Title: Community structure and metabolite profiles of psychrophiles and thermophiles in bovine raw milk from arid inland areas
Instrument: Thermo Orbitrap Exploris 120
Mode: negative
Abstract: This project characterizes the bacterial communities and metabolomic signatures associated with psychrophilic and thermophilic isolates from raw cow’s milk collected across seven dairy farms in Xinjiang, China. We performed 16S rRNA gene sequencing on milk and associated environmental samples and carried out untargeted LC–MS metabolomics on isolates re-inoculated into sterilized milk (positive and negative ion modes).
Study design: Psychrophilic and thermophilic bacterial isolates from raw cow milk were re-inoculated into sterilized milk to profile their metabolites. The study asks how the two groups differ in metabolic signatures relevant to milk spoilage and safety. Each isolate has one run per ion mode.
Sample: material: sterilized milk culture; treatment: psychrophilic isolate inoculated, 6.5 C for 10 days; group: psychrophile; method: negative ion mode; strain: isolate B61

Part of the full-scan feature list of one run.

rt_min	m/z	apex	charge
7.06	986.7567	1.5e5	-
7.06	902.7457	1.4e5	-
7.06	913.7743	1.4e5	-
7.06	662.2781	1.3e5	-
7.06	974.7312	1.2e5	-
7.06	685.6191	1.2e5	-
7.06	339.3270	1.0e5	-
7.06	311.2959	9.5e4	-
7.06	588.3292	9.5e4	-
7.06	887.5637	1.7e5	-
7.06	446.2246	1.1e5	-
7.07	879.5570	1.4e5	-
7.07	724.6109	1.2e5	-
7.07	944.5705	1.2e5	-
7.07	132.8681	1.9e5	-
7.08	724.9887	2.0e5	-
7.08	822.3707	1.7e5	-
7.08	207.0512	1.1e5	-
7.08	906.5444	1.7e5	-
7.08	762.6034	1.6e5	-
7.08	497.0747	1.5e5	-
7.08	588.5114	1.4e5	-
7.08	670.4564	1.2e5	-
7.08	519.4104	1.2e5	-
7.08	664.3060	1.0e5	-
7.09	563.3818	1.0e5	-
7.09	509.3685	2.0e5	-
7.09	755.6970	1.7e5	-
7.09	682.5127	1.5e5	-
7.09	704.5187	1.4e5	-
7.09	527.3168	1.0e5	-
7.10	704.3881	2.0e5	-
7.10	873.5233	1.8e5	-
7.10	769.5713	1.4e5	-
7.10	629.4666	1.4e5	-
7.10	858.7252	1.3e5	-
7.10	537.4898	1.2e5	-
7.10	692.1382	2.0e5	-
7.10	565.2607	1.9e5	-
7.10	683.5072	1.7e5	-
7.10	451.3103	1.5e5	-
7.10	393.1959	1.4e5	-
7.10	220.1470	1.4e5	-
7.10	685.4821	1.3e5	-
7.10	493.3372	1.0e5	-
7.10	598.5066	1.0e5	-
7.11	712.4876	1.6e5	-
7.11	587.2583	1.2e5	-
7.11	866.5934	1.2e5	-
7.11	958.7439	1.1e5	-
7.11	897.5641	1.8e5	-
7.11	311.1693	1.7e5	-
7.11	397.3692	1.6e5	-
7.11	622.1925	1.5e5	-
7.12	887.7585	1.7e5	-
7.12	613.4703	1.5e5	-
7.12	405.0897	1.4e5	-
7.12	931.6138	1.2e5	-
7.12	285.2439	1.2e5	-
7.12	694.5426	9.8e4	-
7.12	641.2003	1.6e5	-
7.12	715.1298	1.5e5	-
7.12	763.5780	1.4e5	-
7.12	477.3625	1.1e5	-
7.12	875.4901	1.0e5	-
7.13	861.6976	1.5e5	-
7.13	627.5402	1.3e5	-
7.13	789.1716	1.6e5	-
7.13	933.7344	1.5e5	-
7.13	709.4608	1.4e5	-
7.14	943.5689	1.6e5	-
7.14	406.3075	1.4e5	-
7.14	873.4614	1.3e5	-
7.14	956.5350	1.2e5	-
7.14	725.4933	1.9e5	-
7.14	771.3925	1.7e5	-
7.14	520.1782	1.7e5	-
7.14	745.3927	1.5e5	-
7.14	846.1097	1.3e5	-
7.14	587.2581	1.3e5	-
7.14	588.5110	1.2e5	-
7.15	356.1872	2.0e5	-
7.15	887.5637	1.5e5	-
7.15	377.2329	1.1e5	-
7.15	657.1219	1.0e5	-
7.15	710.1683	1.6e5	-
7.15	717.4725	1.4e5	-
7.15	472.2414	1.4e5	-
7.16	279.2333	1.9e5	-
7.16	784.5446	9.2e4	-
7.16	563.4364	1.9e5	-
7.16	632.4585	1.8e5	-
7.16	339.2907	1.6e5	-
7.16	914.7831	1.2e5	-
7.16	698.4838	1.1e5	-
7.16	703.5293	1.1e5	-
7.17	777.3629	1.9e5	-
7.17	736.5223	1.6e5	-
7.17	845.6516	1.6e5	-
7.17	930.7807	1.5e5	-
7.17	853.1848	1.2e5	-
7.17	708.2841	1.3e5	-
7.18	886.5544	1.7e5	-
7.18	702.5128	1.7e5	-
7.18	187.0978	1.5e5	-
7.18	817.5705	1.4e5	-
7.18	860.6402	1.2e5	-
7.18	931.6144	1.1e5	-
7.18	559.4047	2.0e5	-
7.18	759.5220	1.6e5	-
7.18	906.5449	1.5e5	-
7.18	563.2230	1.2e5	-
7.18	561.4207	1.7e5	-
7.18	667.4748	1.5e5	-
7.18	726.5460	1.4e5	-
7.18	959.7494	1.2e5	-
7.19	160.9358	1.4e5	-
7.19	769.5718	1.4e5	-
7.19	497.0748	1.3e5	-
7.19	117.9331	1.2e5	-
7.19	814.5548	1.2e5	-
7.20	640.2030	2.1e5	-
7.20	928.6905	1.8e5	-
7.20	643.3776	1.2e5	-
7.20	988.7749	1.2e5	-
7.20	356.3255	1.2e5	-
7.20	239.0673	9.8e4	-
7.21	343.8863	1.7e5	-
7.21	700.1699	1.7e5	-
7.21	161.9139	1.5e5	-
7.21	644.4590	1.7e5	-
7.21	405.0897	1.3e5	-
7.21	134.8654	1.2e5	-
7.21	477.3626	1.1e5	-
7.22	684.6160	1.9e5	-
7.22	648.4702	1.8e5	-
7.22	312.2043	1.6e5	-
7.22	327.1125	1.2e5	-
7.22	698.5955	1.1e5	-
7.22	646.1567	1.1e5	-
7.22	576.1863	1.5e5	-
7.22	701.3449	1.4e5	-
7.22	611.1616	1.2e5	-
7.22	717.4719	1.1e5	-
7.23	741.5108	1.7e5	-
7.23	778.3920	1.5e5	-
7.23	125.9291	1.4e5	-
7.23	487.4019	1.0e5	-
7.23	116.9373	1.7e5	-
7.23	731.4758	1.6e5	-
7.23	616.5435	1.5e5	-
7.23	958.7441	1.1e5	-
7.24	740.6431	1.5e5	-
7.24	705.5032	1.5e5	-
7.24	830.4704	1.4e5	-
7.24	643.5719	1.4e5	-
7.24	294.8316	1.4e5	-
7.24	605.4467	1.8e5	-
7.24	653.0709	1.5e5	-
7.25	599.3755	1.6e5	-
7.25	903.7503	1.4e5	-
7.25	784.5416	1.3e5	-
7.25	643.3758	1.1e5	-
7.25	688.3936	1.8e5	-
7.25	399.2757	1.8e5	-
7.25	982.2060	1.6e5	-
7.25	388.3076	1.5e5	-
7.25	735.4811	1.2e5	-
7.26	545.4252	1.7e5	-
7.26	716.1595	1.3e5	-
7.26	733.3623	1.3e5	-
7.26	688.5215	2.0e5	-
7.26	285.0655	2.0e5	-
7.26	886.5536	1.8e5	-
7.26	777.3636	1.4e5	-
7.26	895.3002	1.2e5	-
7.26	493.3381	1.1e5	-
7.27	297.0477	1.9e5	-
7.27	861.6972	1.7e5	-
7.27	325.2754	1.7e5	-
7.27	134.8656	1.3e5	-
7.27	770.6529	1.3e5	-
7.27	520.1782	1.3e5	-
7.28	524.3341	2.0e5	-
7.28	727.5298	1.9e5	1
7.28	647.1298	1.7e5	-
7.28	462.0992	1.5e5	-
7.28	643.4827	1.3e5	-
7.28	715.1302	1.3e5	-
7.28	511.0970	1.2e5	-
7.28	700.6099	1.7e5	-
7.28	485.3285	1.6e5	-
7.28	279.2335	1.2e5	-
7.28	908.7073	1.1e5	-
7.28	635.4048	1.8e5	-
7.29	763.5784	1.8e5	-
7.29	913.5473	1.4e5	-
7.29	966.2184	1.4e5	-
7.29	930.7777	1.2e5	-
7.29	547.4417	1.7e5	-
